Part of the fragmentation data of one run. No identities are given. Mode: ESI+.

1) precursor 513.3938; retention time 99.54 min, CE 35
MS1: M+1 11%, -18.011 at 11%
495.4805 -> 779
494.4822 -> 999
485.5583 -> 402
484.5358 -> 782
483.5155 -> 362
482.5441 -> 534
471.4857 -> 476
400.3794 -> 391
374.3576 -> 839
373.3907 -> 411

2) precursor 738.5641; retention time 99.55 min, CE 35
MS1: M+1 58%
721.7184 -> 273
720.6487 -> 330
710.6827 -> 574
708.6335 -> 408
697.6656 -> 999
682.6819 -> 463
639.8062 -> 283
600.5821 -> 656
599.5801 -> 655
598.7326 -> 586

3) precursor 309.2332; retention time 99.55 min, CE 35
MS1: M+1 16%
307.2279 -> 220
292.2681 -> 242
268.2879 -> 246
224.1653 -> 123
223.1597 -> 150
211.1415 -> 116
210.0674 -> 234
209.1036 -> 158
192.1357 -> 999
117.9432 -> 638

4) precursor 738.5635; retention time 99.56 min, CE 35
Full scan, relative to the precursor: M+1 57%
720.6746 -> 410
710.6773 -> 669
708.7263 -> 373
697.6478 -> 999
682.7051 -> 552
640.5942 -> 392
639.5983 -> 299
600.5422 -> 626
599.5421 -> 819
598.5693 -> 505

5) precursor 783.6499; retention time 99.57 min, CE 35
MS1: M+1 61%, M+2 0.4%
765.7094 -> 187
685.7194 -> 241
671.6575 -> 264
657.6215 -> 182
645.6542 -> 264
644.6390 -> 281
643.5680 -> 252
531.4621 -> 340
455.5174 -> 215
453.4675 -> 999

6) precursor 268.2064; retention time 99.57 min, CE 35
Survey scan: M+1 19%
211.1178 -> 92
210.0810 -> 136
198.1487 -> 149
197.1135 -> 434
196.0935 -> 504
184.1345 -> 163
183.1289 -> 327
182.0995 -> 999
170.1287 -> 77
168.0811 -> 75

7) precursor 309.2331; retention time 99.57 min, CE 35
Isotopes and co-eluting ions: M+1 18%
307.2480 -> 204
292.1660 -> 266
268.2252 -> 277
224.1237 -> 145
223.1546 -> 191
210.0524 -> 247
209.0937 -> 153
192.1335 -> 999
144.0843 -> 121
117.9648 -> 661

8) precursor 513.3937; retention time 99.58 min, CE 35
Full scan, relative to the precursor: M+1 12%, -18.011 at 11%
495.4518 -> 953
494.4630 -> 999
485.5565 -> 515
484.4736 -> 835
483.5099 -> 409
482.5058 -> 550
471.4811 -> 461
400.3666 -> 419
374.3535 -> 990
373.3320 -> 478

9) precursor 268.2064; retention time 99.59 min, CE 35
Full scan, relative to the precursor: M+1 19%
214.1311 -> 74
211.1421 -> 71
210.1160 -> 125
198.1217 -> 117
197.1300 -> 376
196.0213 -> 533
184.0722 -> 160
183.0549 -> 222
182.0705 -> 999
168.0432 -> 69

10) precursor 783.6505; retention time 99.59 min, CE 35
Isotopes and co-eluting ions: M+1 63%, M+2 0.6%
685.6727 -> 280
671.6735 -> 246
657.4713 -> 209
645.6298 -> 245
644.6414 -> 298
643.6599 -> 219
531.4072 -> 310
455.4924 -> 230
454.5036 -> 197
453.4586 -> 999

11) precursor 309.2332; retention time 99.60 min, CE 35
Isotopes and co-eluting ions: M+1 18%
307.2825 -> 226
292.2404 -> 244
268.2159 -> 269
224.1371 -> 154
223.1241 -> 190
211.0877 -> 127
210.1067 -> 233
209.1314 -> 206
192.1405 -> 999
117.9218 -> 689

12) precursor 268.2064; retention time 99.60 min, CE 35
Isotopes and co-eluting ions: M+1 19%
214.1821 -> 74
211.1220 -> 89
210.0948 -> 127
198.1303 -> 145
197.1516 -> 412
196.0728 -> 516
184.0892 -> 160
183.1430 -> 303
182.1040 -> 999
130.0780 -> 72

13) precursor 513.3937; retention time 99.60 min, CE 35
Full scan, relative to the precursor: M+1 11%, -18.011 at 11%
495.4949 -> 999
494.4639 -> 968
485.5583 -> 552
484.5262 -> 805
483.4941 -> 440
482.5391 -> 466
471.4909 -> 502
400.3738 -> 382
374.3477 -> 829
373.3582 -> 479

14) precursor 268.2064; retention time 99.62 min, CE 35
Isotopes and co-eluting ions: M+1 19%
238.2026 -> 60
211.0704 -> 69
210.1147 -> 116
198.1558 -> 120
197.0559 -> 341
196.0868 -> 506
184.1091 -> 147
183.0750 -> 198
182.0432 -> 999
130.0577 -> 62

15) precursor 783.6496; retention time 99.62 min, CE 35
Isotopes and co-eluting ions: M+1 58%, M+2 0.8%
765.7552 -> 211
685.6895 -> 266
671.6520 -> 280
645.6381 -> 255
644.6080 -> 299
643.6241 -> 263
531.5024 -> 283
455.4873 -> 240
454.5132 -> 222
453.4762 -> 999

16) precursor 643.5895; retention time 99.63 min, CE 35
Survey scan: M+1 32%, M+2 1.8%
545.6227 -> 416
544.4648 -> 999
530.6049 -> 526
505.5942 -> 530
504.4885 -> 936
503.4331 -> 614
502.4261 -> 513
432.4781 -> 361
418.4064 -> 382
391.2701 -> 337

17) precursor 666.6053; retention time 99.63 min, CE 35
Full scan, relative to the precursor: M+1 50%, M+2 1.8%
649.5707 -> 804
643.0855 -> 325
625.5484 -> 999
569.6126 -> 610
568.7513 -> 501
555.5943 -> 577
541.6345 -> 591
529.5533 -> 681
528.3769 -> 447
527.3865 -> 793

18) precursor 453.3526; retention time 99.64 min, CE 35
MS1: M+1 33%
369.3399 -> 426
356.3492 -> 316
355.3135 -> 999
341.3045 -> 565
327.2918 -> 307
315.2411 -> 361
313.3034 -> 273
257.1763 -> 298
243.1834 -> 429
229.1312 -> 336

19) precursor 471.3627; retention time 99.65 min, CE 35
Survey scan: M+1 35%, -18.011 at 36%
453.4437 -> 999
443.4854 -> 520
373.3255 -> 614
359.4171 -> 408
345.3243 -> 461
333.2959 -> 710
332.2948 -> 280
331.2737 -> 420
233.2060 -> 251
219.2049 -> 260

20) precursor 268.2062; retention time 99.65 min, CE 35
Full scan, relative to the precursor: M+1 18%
240.2281 -> 64
214.0994 -> 74
211.0822 -> 76
210.0746 -> 127
198.0780 -> 119
197.0630 -> 367
196.0956 -> 519
184.0697 -> 151
183.0892 -> 210
182.0741 -> 999

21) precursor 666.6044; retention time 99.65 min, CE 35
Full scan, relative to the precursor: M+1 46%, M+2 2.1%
649.5736 -> 664
625.5482 -> 999
569.5229 -> 745
568.4802 -> 270
555.7060 -> 462
541.4481 -> 682
529.4955 -> 515
528.4083 -> 272
527.4836 -> 603
429.3784 -> 341

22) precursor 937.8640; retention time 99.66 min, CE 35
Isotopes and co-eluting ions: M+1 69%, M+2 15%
685.6713 -> 182
669.4696 -> 69
449.1373 -> 156
436.1201 -> 75
435.1187 -> 266
433.3416 -> 79
432.2737 -> 97
431.1290 -> 578
418.3082 -> 258
417.1411 -> 999

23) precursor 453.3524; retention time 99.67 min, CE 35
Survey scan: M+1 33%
369.2928 -> 503
356.3028 -> 363
355.3200 -> 999
341.3024 -> 603
327.2137 -> 352
315.2916 -> 376
313.2581 -> 281
257.1692 -> 324
243.1782 -> 450
229.1398 -> 315

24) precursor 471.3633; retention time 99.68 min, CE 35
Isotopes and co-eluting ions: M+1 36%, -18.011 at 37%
453.4247 -> 999
443.4619 -> 514
373.3161 -> 652
359.3848 -> 400
345.3109 -> 417
333.3540 -> 778
331.1648 -> 470
247.2438 -> 269
233.1920 -> 258
219.2034 -> 269

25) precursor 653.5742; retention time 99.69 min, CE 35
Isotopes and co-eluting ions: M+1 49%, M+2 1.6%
635.6036 -> 283
401.2346 -> 466
389.3849 -> 197
383.3640 -> 999
373.2455 -> 144
371.3602 -> 151
369.3223 -> 167
355.3372 -> 143
215.0553 -> 166
201.1264 -> 208

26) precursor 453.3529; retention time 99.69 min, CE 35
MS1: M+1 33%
369.3726 -> 501
356.3311 -> 435
355.2992 -> 999
341.3226 -> 577
327.2945 -> 348
315.2900 -> 438
313.2889 -> 260
257.1943 -> 291
243.1473 -> 501
229.1524 -> 381

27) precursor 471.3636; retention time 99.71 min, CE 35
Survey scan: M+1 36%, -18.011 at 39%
453.4901 -> 999
443.4107 -> 456
373.3922 -> 762
359.3049 -> 388
345.3334 -> 500
333.2744 -> 676
332.3760 -> 338
331.2452 -> 561
317.3766 -> 269
233.2021 -> 298

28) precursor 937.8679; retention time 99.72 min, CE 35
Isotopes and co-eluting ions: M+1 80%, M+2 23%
685.5804 -> 204
449.2094 -> 115
435.1625 -> 136
433.2774 -> 73
431.1917 -> 556
417.2415 -> 999
415.2964 -> 56

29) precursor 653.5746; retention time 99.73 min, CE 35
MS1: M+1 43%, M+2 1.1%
635.6672 -> 200
634.9433 -> 151
401.2507 -> 342
389.3579 -> 210
383.3675 -> 999
369.3265 -> 151
355.3553 -> 193
219.0554 -> 120
215.0503 -> 136
201.1115 -> 165

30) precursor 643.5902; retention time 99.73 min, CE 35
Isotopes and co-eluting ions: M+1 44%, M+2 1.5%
627.5314 -> 90
626.5891 -> 999
588.4979 -> 78
545.7548 -> 118
504.5131 -> 73
492.4326 -> 78
474.5507 -> 688
456.5040 -> 541
406.4040 -> 425
388.3794 -> 505

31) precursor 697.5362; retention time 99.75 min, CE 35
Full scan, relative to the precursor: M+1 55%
679.5526 -> 999
669.7836 -> 715
641.4756 -> 610
599.5450 -> 614
585.5673 -> 339
571.5561 -> 447
559.4821 -> 502
558.4675 -> 519
557.5361 -> 562
459.5079 -> 259

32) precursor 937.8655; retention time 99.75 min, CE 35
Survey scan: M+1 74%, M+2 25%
685.6727 -> 179
669.2750 -> 41
449.1821 -> 74
435.2518 -> 154
433.1451 -> 75
431.1491 -> 551
417.1729 -> 999

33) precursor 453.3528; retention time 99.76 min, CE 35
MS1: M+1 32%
369.4140 -> 486
355.3748 -> 999
341.3721 -> 633
327.2207 -> 407
315.3224 -> 397
313.2971 -> 321
257.2105 -> 318
243.1163 -> 424
229.1619 -> 277
217.1790 -> 238

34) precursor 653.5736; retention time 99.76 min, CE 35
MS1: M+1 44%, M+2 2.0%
635.7062 -> 412
634.9434 -> 279
401.2653 -> 400
389.3340 -> 222
383.4149 -> 999
369.2943 -> 198
355.3326 -> 150
341.3614 -> 137
219.0062 -> 126
201.0384 -> 303

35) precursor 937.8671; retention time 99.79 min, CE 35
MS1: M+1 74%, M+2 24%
685.6086 -> 229
669.2602 -> 72
449.1324 -> 80
435.1602 -> 149
433.2620 -> 78
431.1644 -> 462
417.1949 -> 999

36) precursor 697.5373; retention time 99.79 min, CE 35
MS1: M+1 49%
679.6985 -> 999
679.0023 -> 331
669.7577 -> 853
641.5942 -> 667
599.6193 -> 532
585.5833 -> 469
571.6116 -> 427
559.5598 -> 388
558.4801 -> 376
557.4229 -> 676

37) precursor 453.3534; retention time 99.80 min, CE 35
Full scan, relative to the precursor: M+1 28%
369.3834 -> 440
355.2970 -> 999
341.3861 -> 612
327.3120 -> 349
315.3201 -> 491
313.3114 -> 297
243.1317 -> 368
229.1878 -> 334
217.1798 -> 236
215.0756 -> 214

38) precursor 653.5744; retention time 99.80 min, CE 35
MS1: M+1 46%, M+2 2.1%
636.6666 -> 242
635.5699 -> 292
401.2471 -> 349
389.3381 -> 304
384.3793 -> 258
383.2899 -> 999
369.3623 -> 181
355.3058 -> 186
215.1054 -> 211
201.0561 -> 286

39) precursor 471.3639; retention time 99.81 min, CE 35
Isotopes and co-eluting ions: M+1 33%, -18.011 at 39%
454.4924 -> 795
453.4077 -> 999
443.4751 -> 607
373.3344 -> 851
359.3831 -> 414
345.3306 -> 535
334.3403 -> 450
333.3381 -> 945
332.3104 -> 688
331.2536 -> 537

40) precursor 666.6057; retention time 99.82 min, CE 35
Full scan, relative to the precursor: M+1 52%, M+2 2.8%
649.4329 -> 130
648.3780 -> 999
614.1653 -> 70
609.5207 -> 50
607.4555 -> 50
584.4439 -> 78
556.4985 -> 53
474.3248 -> 53
287.3021 -> 84
279.0592 -> 50

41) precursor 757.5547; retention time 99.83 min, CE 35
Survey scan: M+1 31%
739.4923 -> 571
738.5863 -> 999
720.2948 -> 233
715.6543 -> 433
697.6895 -> 229
693.5373 -> 134
503.6628 -> 145
501.4572 -> 137
497.4860 -> 134
461.3572 -> 133

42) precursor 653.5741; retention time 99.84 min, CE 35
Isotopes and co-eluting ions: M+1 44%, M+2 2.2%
636.6151 -> 285
635.6822 -> 278
401.2459 -> 312
389.3107 -> 226
384.3881 -> 243
383.3083 -> 999
369.3978 -> 172
341.3382 -> 118
215.0995 -> 148
201.1353 -> 175

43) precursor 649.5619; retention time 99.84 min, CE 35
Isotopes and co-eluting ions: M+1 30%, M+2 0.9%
632.5242 -> 42
631.3461 -> 297
613.3344 -> 47
593.2856 -> 335
575.5907 -> 999
369.3738 -> 372
351.3323 -> 150
323.2067 -> 113
311.3367 -> 64
263.3019 -> 58

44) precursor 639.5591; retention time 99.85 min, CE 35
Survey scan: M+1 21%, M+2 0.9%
621.6244 -> 774
620.9759 -> 132
611.5148 -> 206
563.3450 -> 50
406.9625 -> 563
389.3519 -> 999
387.2942 -> 91
371.3142 -> 150
369.2526 -> 86

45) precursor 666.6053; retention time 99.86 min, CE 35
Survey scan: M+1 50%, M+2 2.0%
649.6833 -> 295
648.5475 -> 999
610.0676 -> 282
606.5405 -> 107
594.3513 -> 115
550.4257 -> 152
546.3639 -> 231
538.4481 -> 101
523.6112 -> 130
465.7354 -> 108

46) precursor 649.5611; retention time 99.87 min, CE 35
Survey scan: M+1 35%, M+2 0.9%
631.5671 -> 213
593.2475 -> 271
575.6509 -> 999
369.3453 -> 283
351.3653 -> 119
311.3688 -> 54
245.3042 -> 53

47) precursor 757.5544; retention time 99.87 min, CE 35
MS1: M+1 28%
739.3857 -> 511
738.5963 -> 999
729.0089 -> 302
698.6927 -> 295
697.6436 -> 281
627.7136 -> 231
618.2365 -> 198
583.1508 -> 166
501.6508 -> 217
423.6943 -> 224

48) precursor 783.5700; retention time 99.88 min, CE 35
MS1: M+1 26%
766.4959 -> 197
765.6827 -> 999
764.7277 -> 338
764.0766 -> 361
685.6984 -> 153
645.7617 -> 173
644.6287 -> 289
639.8936 -> 142
453.4306 -> 559
425.5216 -> 157

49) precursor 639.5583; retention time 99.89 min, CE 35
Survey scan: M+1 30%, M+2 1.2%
621.5048 -> 918
620.8803 -> 91
611.6093 -> 230
581.6436 -> 97
563.2318 -> 44
406.9262 -> 431
389.3550 -> 999
387.1233 -> 114
371.3448 -> 157
369.3388 -> 43

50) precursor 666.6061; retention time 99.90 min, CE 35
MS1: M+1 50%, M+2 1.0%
655.3240 -> 358
648.5050 -> 999
647.5754 -> 535
634.3884 -> 352
623.1550 -> 351
621.6638 -> 496
606.5944 -> 343
598.3199 -> 315
527.4072 -> 315
357.9594 -> 314

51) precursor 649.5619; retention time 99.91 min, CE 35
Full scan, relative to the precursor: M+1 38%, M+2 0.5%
631.3788 -> 290
593.2708 -> 413
575.7209 -> 999
575.1016 -> 114
369.2622 -> 439
351.3519 -> 179
323.2656 -> 65
311.3519 -> 126
263.2794 -> 72
245.3078 -> 77

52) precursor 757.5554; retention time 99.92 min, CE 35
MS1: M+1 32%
739.4818 -> 704
738.5787 -> 999
725.3740 -> 232
711.4803 -> 253
710.5208 -> 516
707.4448 -> 254
600.3651 -> 243
538.4743 -> 254
501.4344 -> 283
253.8588 -> 265

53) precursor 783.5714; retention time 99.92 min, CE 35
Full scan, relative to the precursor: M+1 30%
765.6349 -> 877
764.8591 -> 609
739.6558 -> 264
653.5681 -> 313
643.5552 -> 313
633.5872 -> 189
596.6950 -> 162
536.8051 -> 263
471.0600 -> 189
453.6588 -> 999

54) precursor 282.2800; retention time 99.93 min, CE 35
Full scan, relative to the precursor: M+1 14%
265.1909 -> 999
247.1994 -> 872
226.2631 -> 47
212.2500 -> 47
177.0940 -> 48
170.1842 -> 47
163.1194 -> 85
149.0783 -> 81
135.1303 -> 74
123.0420 -> 52

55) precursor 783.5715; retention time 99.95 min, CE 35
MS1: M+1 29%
765.6550 -> 999
764.4327 -> 139
750.2638 -> 107
680.5551 -> 124
650.0932 -> 107
609.3888 -> 135
584.4399 -> 141
517.4025 -> 113
459.5050 -> 136
283.7917 -> 123

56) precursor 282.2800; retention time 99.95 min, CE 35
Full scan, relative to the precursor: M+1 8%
265.2118 -> 999
247.2367 -> 859
226.2213 -> 44
212.2535 -> 46
198.1290 -> 50
177.1936 -> 68
163.0570 -> 94
149.0972 -> 74
135.0281 -> 67
95.0166 -> 45

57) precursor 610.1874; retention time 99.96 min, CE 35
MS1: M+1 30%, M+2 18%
371.0206 -> 49
355.1185 -> 999
281.1070 -> 81
267.0819 -> 199
221.1400 -> 49

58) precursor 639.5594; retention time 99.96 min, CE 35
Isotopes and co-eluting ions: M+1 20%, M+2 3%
621.5320 -> 849
620.5738 -> 74
611.5757 -> 188
603.6171 -> 64
581.5125 -> 63
406.9309 -> 683
389.3052 -> 999
387.2854 -> 105
371.3154 -> 145
369.3739 -> 101

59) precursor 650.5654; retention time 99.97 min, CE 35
632.7036 -> 872
594.3323 -> 255
593.2826 -> 675
576.6605 -> 999
575.5828 -> 973
519.1285 -> 166
370.3467 -> 212
369.4333 -> 566
351.1948 -> 295
271.1704 -> 240

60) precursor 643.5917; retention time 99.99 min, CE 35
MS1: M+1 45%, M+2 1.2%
625.4054 -> 999
614.4730 -> 147
607.3713 -> 181
583.1487 -> 130
581.6404 -> 120
523.5222 -> 130
432.8207 -> 139
371.9452 -> 541
365.1862 -> 146
341.4052 -> 145

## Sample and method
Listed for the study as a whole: Petroselinum crispum, blank sample
MS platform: LTQ-FT (Thermo Fisher Scientific)
Run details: treatment: cultivation shelf grown, 34S labeled; cultivar: Paramount; tissue: root
Title: LC-MS analysis of parsley
Accession: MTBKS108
